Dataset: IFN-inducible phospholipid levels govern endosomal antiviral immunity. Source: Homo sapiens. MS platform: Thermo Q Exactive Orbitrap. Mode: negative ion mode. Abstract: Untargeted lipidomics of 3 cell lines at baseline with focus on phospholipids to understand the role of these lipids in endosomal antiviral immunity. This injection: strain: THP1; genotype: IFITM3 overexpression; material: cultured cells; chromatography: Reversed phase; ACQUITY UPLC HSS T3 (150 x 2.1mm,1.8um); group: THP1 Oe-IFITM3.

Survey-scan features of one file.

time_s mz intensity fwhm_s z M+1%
469 483.3826 1.2e4 4 - -
469 735.1361 5.9e3 4 - -
470 478.2960 8.1e4 4 1 29
470 325.2761 1.2e4 6 - -
470 341.2711 6.0e3 7 - -
470 506.1503 4.8e3 7 - -
470 443.3034 2.3e4 6 1 29
470 397.1506 4.8e3 5 - -
471 599.3829 1.1e4 7 1 40
472 339.3283 5.4e3 61 - -
472 155.0822 4.9e3 11 - -
472 537.3221 6.3e3 3 - -
472 305.0245 4.8e3 19 - -
473 583.3370 1.0e4 3 - -
473 648.3527 7.0e3 7 - -
473 550.3177 5.4e3 14 - -
473 409.2645 2.7e4 3 1 20
473 506.3266 2.2e4 4 1 22
473 634.3367 6.3e3 2 - -
473 295.1386 4.5e3 4 - -
474 315.2341 5.2e3 3 - -
474 503.2999 4.9e3 5 - -
474 585.3663 4.9e3 11 - -
475 150.0667 1.8e4 12 - -
475 297.0486 6.5e3 5 - -
475 448.1394 4.6e3 16 - -
475 561.3820 6.4e3 5 - -
475 255.2474 6.2e3 4 - -
475 503.1509 4.8e3 9 - -
476 395.2459 5.7e3 3 - -
476 489.2797 1.6e4 3 - -
476 613.3983 1.3e4 6 1 32
477 652.3458 1.1e4 14 - -
477 178.8588 5.1e3 7 - -
478 311.1516 5.2e3 8 - -
479 180.9234 5.5e3 71 - -
480 585.3437 3.5e4 5 1 30
480 528.3115 7.7e3 4 - -
481 539.3379 9.1e4 4 1 38
481 303.2343 8.5e4 6 1 29
481 651.3428 1.9e4 25 - -
481 473.3504 1.6e4 4 - -
481 453.2914 1.5e4 3 - -
481 471.3347 1.0e4 8 - -
481 325.6692 7.3e3 17 - -
481 371.1571 6.5e3 51 - -
481 207.1393 4.6e3 19 - -
482 457.3191 2.4e4 6 1 35
482 596.3594 5.8e3 4 - -
482 582.3440 9.4e3 4 - -
482 546.2838 6.2e3 5 - -
482 361.2611 5.5e3 4 - -
483 255.2476 6.9e3 10 - -
483 560.2994 4.7e3 4 - -
483 593.1626 5.0e3 18 - -
483 563.2738 4.8e3 2 - -
484 325.1679 1.7e4 20 - -
484 497.3173 9.3e3 5 - -
484 349.2763 7.2e3 8 - -
484 608.3599 4.9e3 3 - -
484 159.0662 4.8e3 35 - -
485 297.0486 8.9e3 3 - -
485 413.1869 4.6e3 11 - -
485 211.0636 4.6e3 17 - -
485 519.1514 4.6e3 17 - -
486 569.3698 5.4e3 7 - -
486 541.3439 5.2e3 3 - -
486 157.8716 5.1e3 39 - -
487 524.3380 5.6e4 7 1 29
487 325.1684 1.4e4 10 - -
487 203.9301 1.4e4 93 - -
487 205.9283 5.5e3 59 - -
487 180.8786 5.5e3 22 - -
487 507.1494 5.4e3 49 - -
487 196.0253 5.2e3 8 - -
487 196.9022 5.1e3 12 - -
487 311.1516 5.1e3 13 - -
488 538.3539 4.4e4 7 1 30
488 341.2711 1.9e4 5 - -
488 481.3013 1.2e4 4 - -
488 464.3161 7.4e3 5 - -
488 585.3679 4.7e3 6 - -
488 299.1600 4.6e3 14 - -
488 353.1441 3.1e4 5 1 16
488 613.3987 2.6e4 6 1 41
488 321.2057 2.5e4 4 - -
488 335.2218 2.2e4 4 - -
488 327.2555 1.4e4 7 - -
488 585.4947 1.3e4 4 - -
488 338.1966 1.1e4 5 - -
488 503.2998 9.6e3 3 - -
488 465.1294 5.5e3 25 - -
488 299.2241 5.4e3 4 - -
488 294.1360 4.5e3 6 - -
489 150.0668 2.2e4 11 - -
489 510.3223 1.1e4 14 - -
489 229.1815 6.1e3 43 - -
489 197.8523 5.6e3 51 - -
489 403.2096 5.5e3 4 - -
489 214.1534 5.4e3 79 - -
489 242.1848 5.3e3 40 - -
489 1281.0025 4.5e3 9 - -
490 535.3064 7.3e3 12 - -
490 341.1440 6.8e3 10 - -
490 371.2217 6.2e3 3 - -
490 153.0665 5.7e3 66 - -
490 243.2246 5.5e3 11 - -
490 195.1391 5.2e3 105 - -
490 204.1145 5.0e3 37 - -
490 192.1030 4.9e3 37 - -
491 457.3192 9.1e4 5 1 26
491 391.2554 1.7e4 4 - -
491 437.2697 1.1e4 27 - -
491 255.1361 6.3e3 27 - -
491 412.3449 6.1e3 3 - -
491 349.2433 2.9e4 5 - -
491 430.3920 6.7e3 7 - -
491 165.0406 6.1e3 3 - -
491 215.0054 4.8e3 183 - -
491 225.1250 4.6e3 15 - -
492 223.0289 4.2e4 5 - -
492 239.0604 2.6e4 4 - -
492 428.3399 2.1e4 8 - -
492 414.3243 1.4e4 7 - -
492 224.0283 7.5e3 4 - -
493 210.9317 5.1e3 43 - -
493 285.2084 5.1e3 59 - -
494 466.3314 3.0e4 5 1 20
494 324.1562 1.1e4 72 - -
494 543.3439 1.0e4 6 - -
494 608.3576 8.9e3 5 - -
494 213.1136 5.7e3 59 - -
494 622.3747 5.4e3 6 - -
494 305.0244 6.8e3 9 - -
494 235.1346 5.9e3 87 - -
495 627.4140 6.2e3 6 - -
496 387.2769 7.0e3 3 - -
496 554.3488 1.7e4 5 1 35
496 425.1828 7.3e3 51 - -
496 288.9488 4.8e3 12 - -
497 568.3646 1.5e4 5 1 35
497 325.1691 7.5e3 9 - -
497 466.2957 6.7e3 5 - -
497 209.0046 6.6e3 92 - -
497 550.3535 5.6e3 7 - -
497 271.1928 5.1e3 24 - -
497 155.0822 4.9e3 35 - -
497 564.3693 4.7e3 5 - -
498 332.6771 1.7e4 16 - -
498 667.3598 6.0e3 20 - -
498 289.9468 5.2e3 26 - -
498 881.2429 1.0e4 4 1 63
498 383.3184 1.0e4 7 - -
499 257.9257 6.2e3 107 - -
499 311.2243 5.1e3 27 - -
499 208.9351 4.7e3 18 - -
499 487.2875 6.5e3 5 - -
500 586.2766 8.0e3 4 - -
501 518.2887 2.2e4 4 1 30
501 504.2733 1.8e4 5 - -
501 649.3925 1.3e4 4 1 45
501 248.5825 1.0e4 16 - -
501 494.2441 8.9e3 4 - -
501 255.2476 6.5e3 9 - -
501 606.2414 6.1e3 3 - -
501 332.1754 3.8e4 19 - -
501 150.0668 2.2e4 13 - -
501 521.2632 2.1e4 5 1 35
501 687.3398 6.8e3 18 - -
501 509.3541 5.6e3 14 - -
501 541.3073 5.5e3 17 - -
501 465.1296 5.4e3 42 - -
502 665.3584 4.7e4 20 1 41
502 211.0636 4.6e3 12 - -
502 614.4064 1.1e4 4 - -
502 321.2448 8.8e3 3 - -
502 156.0662 5.2e3 20 - -
502 416.0238 4.6e3 8 - -
503 600.3910 1.1e4 5 - -
503 611.5102 8.9e3 5 - -
503 237.9510 5.7e3 60 - -
503 352.9794 5.5e3 6 - -
503 223.0204 5.4e3 42 - -
503 470.2704 4.6e3 9 - -
504 361.2378 2.0e4 4 - -
504 347.2219 1.9e4 4 - -
504 473.3081 1.8e4 4 1 32
504 364.2123 1.3e4 4 - -
504 355.2868 8.7e3 4 - -
504 380.1615 8.2e3 12 - -
504 209.4506 6.0e3 3 - -
504 429.2251 6.0e3 3 - -
504 432.1972 5.2e3 10 - -
504 613.3980 5.1e3 6 - -
504 236.8712 4.7e3 11 - -
505 291.2343 9.6e3 5 - -
505 438.3015 4.4e4 5 1 25
505 413.2926 1.4e4 4 - -
505 399.2771 1.1e4 4 - -
505 405.2244 1.1e4 5 - -
